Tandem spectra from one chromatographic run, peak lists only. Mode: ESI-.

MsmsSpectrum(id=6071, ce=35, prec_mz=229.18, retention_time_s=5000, data=[(74.88, 7), (92.89, 9), (100.95, 5), (115.02, 19), (130.05, 7), (148.99, 6), (167.06, 6), (169.07, 9), (170.68, 5), (183.20, 58), (185.10, 24), (209.05, 5), (211.08, 100), (213.10, 9)])

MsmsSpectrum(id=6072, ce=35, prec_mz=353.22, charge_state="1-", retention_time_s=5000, data=[(154.86, 16), (213.41, 15), (227.04, 13), (256.08, 8), (259.22, 9), (267.15, 7), (275.08, 6), (291.30, 14), (317.46, 9), (335.43, 92), (337.24, 100)])

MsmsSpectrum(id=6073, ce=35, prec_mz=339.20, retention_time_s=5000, data=[(183.03, 16), (295.19, 5), (321.28, 100), (323.30, 16)])

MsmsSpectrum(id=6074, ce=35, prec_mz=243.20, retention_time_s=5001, data=[(129.10, 12), (129.89, 6), (146.19, 3), (181.21, 6), (183.18, 10), (197.17, 72), (199.15, 20), (207.34, 9), (216.25, 3), (223.15, 7), (225.11, 100), (225.92, 8), (227.21, 13)])

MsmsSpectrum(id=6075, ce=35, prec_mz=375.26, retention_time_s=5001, data=[(139.06, 15), (285.14, 8), (297.24, 9), (328.79, 8), (331.29, 23), (332.36, 8), (334.97, 11), (341.20, 31), (343.35, 89), (347.58, 16), (355.01, 22), (356.32, 9), (357.36, 100), (358.26, 10)])

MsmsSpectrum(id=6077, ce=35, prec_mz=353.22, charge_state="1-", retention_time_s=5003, data=[(259.26, 16), (267.17, 3), (295.38, 4), (309.10, 5), (317.24, 5), (335.26, 100), (336.30, 5), (337.31, 17)])

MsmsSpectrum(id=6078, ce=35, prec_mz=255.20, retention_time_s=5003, data=[(84.89, 4), (171.06, 4), (183.24, 10), (184.21, 4), (193.32, 9), (195.01, 3), (211.07, 90), (211.86, 3), (227.31, 6), (236.56, 8), (237.21, 100), (238.09, 3)])

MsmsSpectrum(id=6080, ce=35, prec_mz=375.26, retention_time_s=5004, data=[(204.02, 5), (219.22, 8), (235.60, 9), (291.14, 4), (303.52, 3), (307.33, 6), (315.08, 5), (316.87, 12), (327.01, 4), (331.06, 12), (334.18, 14), (341.76, 8), (343.39, 22), (357.22, 100)])

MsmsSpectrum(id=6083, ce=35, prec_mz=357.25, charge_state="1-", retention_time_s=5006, data=[(257.26, 4), (285.31, 5), (313.38, 5), (323.36, 13), (339.34, 100), (341.34, 14)])

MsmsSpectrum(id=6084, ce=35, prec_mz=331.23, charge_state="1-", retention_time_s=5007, data=[(313.27, 100)])

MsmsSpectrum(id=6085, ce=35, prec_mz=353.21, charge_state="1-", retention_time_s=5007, data=[(209.06, 4), (259.20, 10), (277.31, 3), (291.43, 4), (309.39, 10), (317.23, 9), (333.32, 4), (335.33, 100), (337.00, 25), (337.66, 3)])

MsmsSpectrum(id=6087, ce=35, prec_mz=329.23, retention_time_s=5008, data=[(235.35, 10), (249.22, 3), (267.30, 11), (283.41, 6), (285.12, 9), (293.17, 14), (311.24, 100), (313.44, 3)])

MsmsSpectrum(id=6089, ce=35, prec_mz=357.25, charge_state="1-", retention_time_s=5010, data=[(313.26, 5), (323.42, 12), (339.34, 100), (341.26, 13)])

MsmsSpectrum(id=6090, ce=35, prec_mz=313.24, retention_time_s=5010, data=[(122.98, 17), (154.81, 32), (182.80, 29), (186.10, 42), (219.26, 14), (243.48, 23), (250.81, 38), (265.23, 14), (267.55, 15), (269.36, 28), (293.18, 13), (294.77, 100), (295.41, 67), (297.66, 46)])

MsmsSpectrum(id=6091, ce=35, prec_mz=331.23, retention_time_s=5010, data=[(313.30, 100)])

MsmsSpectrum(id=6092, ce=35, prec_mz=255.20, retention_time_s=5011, data=[(139.18, 5), (167.01, 5), (171.19, 7), (181.10, 3), (183.17, 11), (193.09, 7), (195.33, 7), (211.28, 94), (225.30, 5), (227.25, 8), (228.16, 3), (235.12, 3), (237.17, 100), (238.01, 6)])

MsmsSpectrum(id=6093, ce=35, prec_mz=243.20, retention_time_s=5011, data=[(76.65, 4), (170.89, 8), (174.78, 3), (181.06, 16), (186.02, 15), (197.12, 26), (199.10, 14), (207.15, 11), (213.09, 6), (225.18, 100), (225.88, 24), (227.14, 14)])

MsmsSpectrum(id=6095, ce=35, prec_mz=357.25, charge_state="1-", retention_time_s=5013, data=[(229.04, 3), (271.10, 3), (323.30, 11), (339.28, 100), (341.31, 11)])

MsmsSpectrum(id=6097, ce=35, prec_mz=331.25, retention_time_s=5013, data=[(269.42, 4), (313.26, 100)])

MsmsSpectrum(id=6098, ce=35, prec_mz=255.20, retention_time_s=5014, data=[(181.11, 4), (183.06, 11), (195.05, 5), (211.20, 65), (212.17, 4), (227.06, 5), (237.07, 100), (237.83, 10), (239.32, 6)])

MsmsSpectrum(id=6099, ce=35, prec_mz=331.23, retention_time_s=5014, data=[(251.28, 4), (313.39, 100)])

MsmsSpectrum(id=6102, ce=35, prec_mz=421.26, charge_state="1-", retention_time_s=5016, data=[(233.25, 9), (249.50, 6), (296.50, 11), (321.18, 8), (325.31, 24), (339.52, 21), (341.15, 17), (357.36, 42), (360.22, 8), (375.13, 47), (377.21, 30), (389.02, 23), (403.29, 100), (404.52, 10)])

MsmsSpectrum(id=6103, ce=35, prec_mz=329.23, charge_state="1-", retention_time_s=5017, data=[(285.05, 3), (313.33, 100)])

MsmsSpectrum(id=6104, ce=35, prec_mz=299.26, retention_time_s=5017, data=[(129.72, 8), (199.21, 9), (215.22, 6), (237.22, 27), (241.05, 13), (253.34, 42), (254.59, 6), (255.35, 39), (257.13, 6), (262.10, 5), (263.57, 20), (267.17, 7), (281.31, 100), (283.24, 40)])

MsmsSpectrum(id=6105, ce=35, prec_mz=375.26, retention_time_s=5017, data=[(285.48, 5), (295.53, 3), (325.40, 4), (329.10, 14), (330.88, 4), (339.27, 11), (343.33, 27), (357.32, 100), (359.24, 3)])

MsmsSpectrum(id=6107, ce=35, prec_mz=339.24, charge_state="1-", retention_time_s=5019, data=[(183.00, 16), (184.04, 4), (321.25, 100), (323.34, 13)])

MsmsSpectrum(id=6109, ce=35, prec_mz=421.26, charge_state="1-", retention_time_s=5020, data=[(152.78, 14), (285.14, 10), (325.41, 18), (339.38, 24), (353.29, 9), (357.22, 55), (359.48, 13), (375.07, 64), (376.23, 13), (377.40, 23), (384.71, 8), (395.15, 8), (403.44, 100), (407.05, 11)])

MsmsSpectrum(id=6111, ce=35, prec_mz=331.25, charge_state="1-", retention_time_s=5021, data=[(251.27, 7), (285.07, 11), (287.35, 3), (295.31, 4), (311.18, 3), (313.29, 100), (315.81, 4)])

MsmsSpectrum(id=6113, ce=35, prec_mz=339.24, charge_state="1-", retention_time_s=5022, data=[(183.05, 14), (295.43, 3), (321.27, 100), (323.35, 12)])

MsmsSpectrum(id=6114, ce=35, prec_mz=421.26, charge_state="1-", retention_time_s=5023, data=[(247.14, 9), (287.23, 12), (299.45, 9), (325.28, 20), (335.35, 13), (339.34, 30), (341.24, 17), (349.76, 11), (353.17, 8), (357.33, 64), (374.89, 23), (377.20, 13), (403.37, 100), (406.09, 13)])

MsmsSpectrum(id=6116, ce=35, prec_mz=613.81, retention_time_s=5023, data=[(269.13, 19), (272.51, 39), (303.10, 20), (328.90, 25), (339.43, 19), (394.21, 36), (566.87, 100), (569.89, 49), (574.20, 33), (575.53, 19), (576.72, 37), (577.78, 49), (595.17, 83), (596.73, 21)])

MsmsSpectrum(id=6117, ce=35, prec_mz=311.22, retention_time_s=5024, data=[(183.00, 100), (184.01, 24), (197.10, 15), (198.03, 4), (211.24, 3), (225.24, 8), (239.20, 6), (247.20, 5), (249.20, 15), (253.41, 4), (267.24, 23), (283.26, 5), (293.32, 80), (311.23, 12)])

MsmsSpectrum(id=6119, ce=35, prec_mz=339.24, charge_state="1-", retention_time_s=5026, data=[(182.96, 20), (184.02, 3), (295.27, 3), (321.27, 100), (323.43, 14)])

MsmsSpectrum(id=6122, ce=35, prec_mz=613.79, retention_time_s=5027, data=[(206.20, 30), (459.40, 27), (497.60, 35), (509.32, 38), (517.24, 38), (529.87, 44), (545.42, 24), (568.01, 100), (569.24, 92), (570.28, 37), (576.32, 96), (578.37, 18), (594.92, 78), (595.56, 69)])

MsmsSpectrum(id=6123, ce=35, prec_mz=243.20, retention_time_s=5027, data=[(181.21, 6), (183.18, 5), (197.22, 28), (199.11, 13), (207.22, 6), (213.09, 4), (223.15, 3), (225.15, 100), (226.02, 6), (227.04, 14)])

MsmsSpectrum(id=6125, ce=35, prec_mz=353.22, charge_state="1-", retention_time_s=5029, data=[(241.23, 4), (259.33, 13), (293.29, 3), (309.18, 12), (310.19, 3), (335.28, 100), (336.29, 4), (337.31, 18)])

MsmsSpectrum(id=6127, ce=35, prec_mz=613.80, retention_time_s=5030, data=[(296.31, 45), (416.99, 33), (432.09, 32), (449.23, 68), (499.87, 30), (522.91, 27), (525.35, 38), (545.48, 39), (567.55, 56), (568.19, 29), (577.41, 34), (593.06, 34), (595.52, 100), (596.30, 46)])

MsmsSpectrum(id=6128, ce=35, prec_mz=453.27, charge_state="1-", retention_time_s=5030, data=[(407.40, 100), (408.54, 4), (409.69, 3), (435.30, 11)])

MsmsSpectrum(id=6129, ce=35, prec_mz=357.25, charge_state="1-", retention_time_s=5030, data=[(217.26, 6), (285.39, 6), (286.36, 6), (297.25, 6), (299.35, 7), (300.31, 7), (314.18, 13), (315.77, 8), (323.22, 15), (324.40, 25), (339.35, 60), (340.32, 100), (341.34, 12), (342.22, 17)])

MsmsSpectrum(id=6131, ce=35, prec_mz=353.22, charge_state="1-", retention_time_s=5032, data=[(259.23, 22), (307.07, 4), (309.03, 6), (311.11, 5), (335.30, 100), (337.37, 22)])

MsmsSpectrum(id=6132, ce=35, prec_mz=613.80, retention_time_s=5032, data=[(367.29, 16), (389.51, 33), (448.96, 42), (455.08, 25), (466.26, 24), (467.41, 14), (516.96, 24), (524.80, 13), (551.09, 17), (567.13, 72), (569.49, 31), (595.07, 100), (596.04, 47), (596.81, 18)])

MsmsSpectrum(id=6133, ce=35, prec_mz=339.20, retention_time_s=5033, data=[(183.04, 14), (197.04, 3), (275.31, 6), (295.05, 8), (321.24, 100), (321.91, 3), (323.32, 18)])

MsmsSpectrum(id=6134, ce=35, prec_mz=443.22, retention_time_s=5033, data=[(169.13, 26), (225.19, 29), (281.09, 24), (293.18, 29), (321.56, 25), (353.33, 54), (387.43, 66), (388.26, 22), (397.50, 100), (398.45, 27), (399.21, 31), (406.88, 37), (414.89, 27), (425.37, 73)])

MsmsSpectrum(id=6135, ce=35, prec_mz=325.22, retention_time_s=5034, data=[(183.04, 85), (184.02, 14), (196.96, 9), (197.96, 9), (225.08, 10), (256.99, 4), (261.25, 5), (267.28, 5), (280.70, 4), (281.33, 8), (289.29, 4), (307.33, 100), (309.23, 7), (325.30, 17)])

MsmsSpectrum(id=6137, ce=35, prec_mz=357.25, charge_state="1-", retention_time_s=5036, data=[(271.29, 3), (285.28, 8), (313.21, 5), (323.38, 10), (339.25, 100), (341.43, 15)])

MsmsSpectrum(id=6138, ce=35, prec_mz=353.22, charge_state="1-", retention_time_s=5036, data=[(259.29, 18), (309.36, 4), (317.24, 4), (335.30, 100), (336.23, 8), (337.24, 15)])

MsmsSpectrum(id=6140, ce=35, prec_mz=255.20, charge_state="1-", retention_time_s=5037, data=[(167.14, 4), (183.22, 17), (193.09, 11), (197.18, 8), (211.09, 100), (219.13, 3), (227.22, 9), (235.40, 5), (237.15, 69), (238.23, 10)])

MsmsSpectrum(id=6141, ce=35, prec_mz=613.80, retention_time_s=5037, data=[(207.29, 14), (253.71, 13), (296.94, 21), (355.43, 50), (542.48, 29), (549.69, 18), (552.83, 16), (554.32, 18), (567.82, 52), (571.06, 16), (579.30, 13), (586.24, 40), (595.14, 34), (596.35, 100)])

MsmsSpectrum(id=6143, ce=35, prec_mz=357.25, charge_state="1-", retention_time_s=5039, data=[(257.17, 4), (285.36, 4), (313.38, 3), (323.27, 11), (339.28, 100), (341.20, 11)])

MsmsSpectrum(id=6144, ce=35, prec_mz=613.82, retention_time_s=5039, data=[(439.24, 31), (460.19, 23), (465.01, 24), (520.44, 21), (523.32, 31), (532.47, 34), (555.47, 32), (567.62, 41), (569.27, 37), (570.06, 35), (573.01, 31), (577.09, 22), (595.26, 59), (596.01, 100)])

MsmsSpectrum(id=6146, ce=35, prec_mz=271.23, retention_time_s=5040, data=[(92.89, 7), (167.05, 5), (172.10, 5), (183.12, 11), (199.05, 22), (225.32, 28), (226.92, 31), (227.66, 7), (228.87, 7), (233.04, 5), (235.27, 14), (251.13, 18), (253.25, 100), (255.25, 11)])

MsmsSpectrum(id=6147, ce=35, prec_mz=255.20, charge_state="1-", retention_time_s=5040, data=[(97.02, 7), (168.97, 5), (183.18, 9), (197.23, 3), (209.19, 10), (211.29, 86), (213.93, 3), (225.16, 7), (226.73, 7), (227.44, 5), (237.16, 100), (237.80, 12), (239.12, 4), (255.07, 3)])

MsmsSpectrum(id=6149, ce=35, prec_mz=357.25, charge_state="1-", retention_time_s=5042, data=[(271.31, 4), (297.34, 4), (313.43, 5), (323.31, 9), (339.27, 100), (341.35, 18)])

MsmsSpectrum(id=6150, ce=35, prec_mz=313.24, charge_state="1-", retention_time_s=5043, data=[(183.10, 7), (197.17, 16), (199.31, 4), (228.28, 3), (249.18, 6), (251.25, 20), (253.24, 11), (254.23, 4), (267.35, 12), (269.38, 28), (277.04, 5), (295.24, 100), (297.27, 11), (313.32, 3)])

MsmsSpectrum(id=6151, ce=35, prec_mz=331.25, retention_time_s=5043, data=[(213.14, 6), (226.20, 4), (251.34, 7), (254.96, 4), (269.56, 6), (285.07, 8), (287.06, 17), (295.05, 4), (313.22, 100), (314.71, 10)])

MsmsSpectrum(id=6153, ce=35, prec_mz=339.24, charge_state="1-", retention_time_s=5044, data=[(199.10, 4), (279.37, 3), (297.18, 6), (322.67, 4), (323.32, 100), (325.30, 15)])

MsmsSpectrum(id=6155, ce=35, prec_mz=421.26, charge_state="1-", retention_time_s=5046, data=[(135.85, 8), (227.38, 6), (294.12, 6), (321.44, 7), (325.17, 34), (339.34, 8), (341.22, 8), (349.38, 6), (357.25, 100), (375.10, 41), (377.29, 10), (385.27, 6), (386.32, 7), (403.27, 86)])

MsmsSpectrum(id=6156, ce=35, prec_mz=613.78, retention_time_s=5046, data=[(208.88, 30), (273.81, 32), (351.30, 29), (457.60, 32), (546.00, 88), (568.10, 55), (569.76, 46), (571.27, 34), (593.07, 28), (594.72, 75), (595.94, 100), (597.22, 37), (598.12, 50), (613.76, 42)])

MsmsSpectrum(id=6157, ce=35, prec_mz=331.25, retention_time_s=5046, data=[(251.23, 3), (253.43, 3), (285.06, 5), (287.16, 9), (312.36, 7), (313.33, 100), (315.17, 7)])

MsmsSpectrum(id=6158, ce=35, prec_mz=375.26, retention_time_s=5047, data=[(187.17, 5), (289.07, 4), (315.03, 6), (329.02, 7), (331.38, 8), (339.19, 10), (343.29, 20), (345.33, 12), (354.95, 5), (356.47, 14), (357.36, 100), (359.18, 8), (361.31, 6), (375.11, 4)])

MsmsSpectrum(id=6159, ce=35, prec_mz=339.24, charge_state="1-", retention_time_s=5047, data=[(185.02, 4), (199.02, 6), (297.15, 12), (323.30, 100), (325.23, 12)])

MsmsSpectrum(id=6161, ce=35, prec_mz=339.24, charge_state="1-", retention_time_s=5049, data=[(182.96, 13), (184.03, 4), (197.06, 3), (295.25, 5), (321.28, 100), (323.31, 27), (339.46, 4)])

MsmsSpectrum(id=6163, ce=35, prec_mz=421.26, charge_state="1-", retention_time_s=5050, data=[(177.22, 7), (321.66, 8), (323.53, 9), (330.58, 9), (339.40, 22), (341.30, 21), (343.18, 12), (353.16, 7), (357.47, 56), (375.20, 21), (377.31, 24), (379.28, 13), (403.39, 100), (405.19, 11)])

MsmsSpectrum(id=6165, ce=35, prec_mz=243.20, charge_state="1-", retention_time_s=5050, data=[(92.81, 8), (168.88, 4), (175.06, 4), (181.15, 9), (183.12, 6), (197.29, 58), (199.22, 16), (206.94, 4), (223.32, 6), (225.29, 100), (226.04, 28), (227.05, 10), (229.05, 8)])

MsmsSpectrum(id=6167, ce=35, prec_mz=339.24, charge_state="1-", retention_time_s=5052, data=[(183.03, 17), (295.28, 3), (321.28, 100), (323.31, 22)])

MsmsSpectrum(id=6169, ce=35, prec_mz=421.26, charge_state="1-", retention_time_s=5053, data=[(152.78, 10), (283.48, 7), (321.58, 9), (325.29, 34), (339.35, 37), (343.28, 31), (357.41, 77), (363.45, 7), (375.27, 32), (377.45, 21), (393.24, 8), (403.19, 100), (404.14, 16), (405.15, 18)])

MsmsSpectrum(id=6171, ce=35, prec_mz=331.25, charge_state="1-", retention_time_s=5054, data=[(171.36, 5), (227.32, 5), (251.38, 8), (262.79, 4), (268.31, 5), (285.08, 4), (295.54, 8), (301.34, 4), (302.99, 4), (311.13, 4), (313.31, 100), (317.34, 5)])

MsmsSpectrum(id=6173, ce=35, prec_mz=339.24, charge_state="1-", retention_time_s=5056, data=[(183.02, 23), (184.00, 4), (295.32, 12), (311.14, 5), (321.31, 100), (322.19, 5), (323.36, 20)])

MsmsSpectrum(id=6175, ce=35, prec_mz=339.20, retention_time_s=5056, data=[(182.99, 15), (295.30, 7), (321.25, 100), (323.30, 18)])

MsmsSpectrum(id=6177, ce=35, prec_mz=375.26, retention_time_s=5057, data=[(231.17, 8), (243.19, 8), (279.58, 14), (313.26, 16), (317.27, 9), (329.11, 17), (330.17, 14), (339.42, 19), (340.27, 8), (343.32, 55), (355.11, 32), (356.89, 38), (357.55, 100), (359.34, 18)])

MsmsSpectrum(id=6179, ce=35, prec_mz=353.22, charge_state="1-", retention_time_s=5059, data=[(259.27, 10), (309.25, 7), (335.23, 100), (336.16, 5), (337.35, 17)])

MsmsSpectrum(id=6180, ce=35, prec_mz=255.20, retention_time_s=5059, data=[(94.92, 5), (96.95, 4), (110.85, 8), (183.37, 18), (193.21, 8), (199.03, 4), (211.14, 100), (212.23, 6), (225.27, 5), (227.33, 7), (237.14, 100), (238.04, 8), (238.97, 6)])

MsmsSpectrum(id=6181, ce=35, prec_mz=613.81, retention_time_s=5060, data=[(241.32, 20), (358.08, 45), (429.71, 31), (437.30, 100), (485.40, 26), (487.35, 20), (567.05, 58), (567.88, 38), (576.57, 31), (577.29, 40), (593.07, 33), (595.20, 98), (596.38, 63), (605.56, 22)])

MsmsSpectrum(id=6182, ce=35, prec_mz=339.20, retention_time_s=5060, data=[(183.06, 30), (295.33, 12), (321.31, 100), (323.33, 20)])

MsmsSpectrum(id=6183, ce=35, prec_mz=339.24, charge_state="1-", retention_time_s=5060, data=[(199.11, 4), (279.30, 4), (295.33, 9), (297.40, 4), (321.29, 3), (322.37, 4), (323.30, 100), (324.50, 4), (325.35, 12)])

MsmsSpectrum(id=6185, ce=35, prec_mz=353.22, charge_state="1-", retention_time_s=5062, data=[(183.08, 4), (259.24, 19), (309.29, 6), (317.27, 7), (335.25, 100), (337.31, 29)])

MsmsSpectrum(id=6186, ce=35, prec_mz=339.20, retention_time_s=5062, data=[(183.04, 19), (295.27, 11), (321.34, 100), (323.36, 21)])

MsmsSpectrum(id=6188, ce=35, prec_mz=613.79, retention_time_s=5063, data=[(216.91, 37), (315.02, 54), (349.99, 43), (402.53, 46), (425.15, 49), (473.54, 61), (515.23, 89), (533.48, 42), (534.23, 54), (567.45, 62), (568.13, 46), (573.91, 38), (595.61, 100), (596.45, 76)])

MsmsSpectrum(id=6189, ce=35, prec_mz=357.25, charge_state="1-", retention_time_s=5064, data=[(171.06, 3), (187.13, 4), (257.21, 5), (314.45, 3), (315.31, 10), (322.23, 5), (323.70, 4), (324.39, 10), (339.36, 37), (340.38, 100), (341.29, 13), (342.31, 12), (343.12, 10)])

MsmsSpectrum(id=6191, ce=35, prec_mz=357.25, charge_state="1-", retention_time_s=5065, data=[(229.22, 4), (285.22, 7), (313.26, 6), (315.32, 4), (323.23, 17), (339.28, 100), (341.31, 9)])

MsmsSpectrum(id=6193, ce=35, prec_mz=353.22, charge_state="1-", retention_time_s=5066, data=[(259.21, 17), (277.41, 3), (309.27, 6), (325.16, 8), (335.26, 100), (337.29, 16)])

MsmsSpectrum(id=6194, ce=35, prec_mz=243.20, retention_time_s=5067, data=[(127.10, 7), (128.91, 5), (131.27, 6), (175.16, 11), (181.10, 22), (183.15, 6), (185.06, 8), (197.11, 15), (199.01, 43), (216.07, 10), (223.01, 8), (225.13, 100), (226.03, 28), (227.12, 18)])

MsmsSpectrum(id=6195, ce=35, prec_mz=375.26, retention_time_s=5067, data=[(184.14, 5), (186.83, 11), (288.84, 5), (304.33, 8), (307.20, 10), (315.35, 5), (329.17, 7), (331.10, 6), (332.01, 5), (343.27, 38), (347.00, 9), (357.24, 100), (359.24, 12), (360.27, 9)])

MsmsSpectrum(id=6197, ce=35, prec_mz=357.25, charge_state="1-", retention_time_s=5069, data=[(229.03, 3), (285.33, 4), (299.32, 3), (313.18, 3), (323.34, 16), (339.27, 100), (341.34, 13)])

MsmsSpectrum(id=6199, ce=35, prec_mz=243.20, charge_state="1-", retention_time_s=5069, data=[(74.85, 10), (92.85, 4), (144.97, 7), (181.21, 25), (183.23, 5), (185.44, 5), (197.31, 16), (199.31, 19), (207.27, 4), (215.07, 5), (225.20, 100), (225.96, 18), (227.30, 13), (228.09, 4)])

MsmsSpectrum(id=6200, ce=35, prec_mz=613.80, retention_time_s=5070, data=[(204.98, 33), (346.96, 36), (359.22, 31), (523.22, 37), (539.44, 61), (559.32, 31), (566.58, 33), (567.43, 66), (568.32, 71), (569.12, 52), (570.22, 52), (583.32, 52), (596.31, 100), (605.39, 41)])

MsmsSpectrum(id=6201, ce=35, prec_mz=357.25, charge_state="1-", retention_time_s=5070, data=[(299.20, 3), (340.12, 8), (341.26, 100), (343.13, 12)])

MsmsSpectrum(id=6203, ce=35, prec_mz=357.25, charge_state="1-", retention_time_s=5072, data=[(215.11, 4), (271.30, 5), (285.31, 4), (313.31, 5), (315.24, 3), (323.29, 12), (339.26, 100), (341.33, 9)])

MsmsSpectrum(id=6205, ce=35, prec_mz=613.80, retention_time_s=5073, data=[(319.56, 32), (410.03, 30), (447.84, 44), (480.98, 28), (514.28, 25), (542.60, 30), (567.26, 100), (568.12, 38), (569.41, 75), (570.31, 25), (575.29, 32), (593.07, 41), (595.34, 50), (596.01, 34)])

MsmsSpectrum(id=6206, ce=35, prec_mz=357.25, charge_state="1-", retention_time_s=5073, data=[(313.17, 5), (325.23, 6), (340.27, 8), (341.33, 100), (342.33, 6), (343.34, 13)])

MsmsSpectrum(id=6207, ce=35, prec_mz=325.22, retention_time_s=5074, data=[(170.08, 5), (183.07, 81), (184.16, 11), (197.10, 10), (197.90, 4), (225.07, 4), (239.27, 4), (261.32, 5), (281.10, 10), (305.15, 5), (307.29, 100), (308.86, 7), (325.32, 16)])

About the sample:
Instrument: LTQ-FT (Thermo Fisher Scientific)
This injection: blank injection
Title: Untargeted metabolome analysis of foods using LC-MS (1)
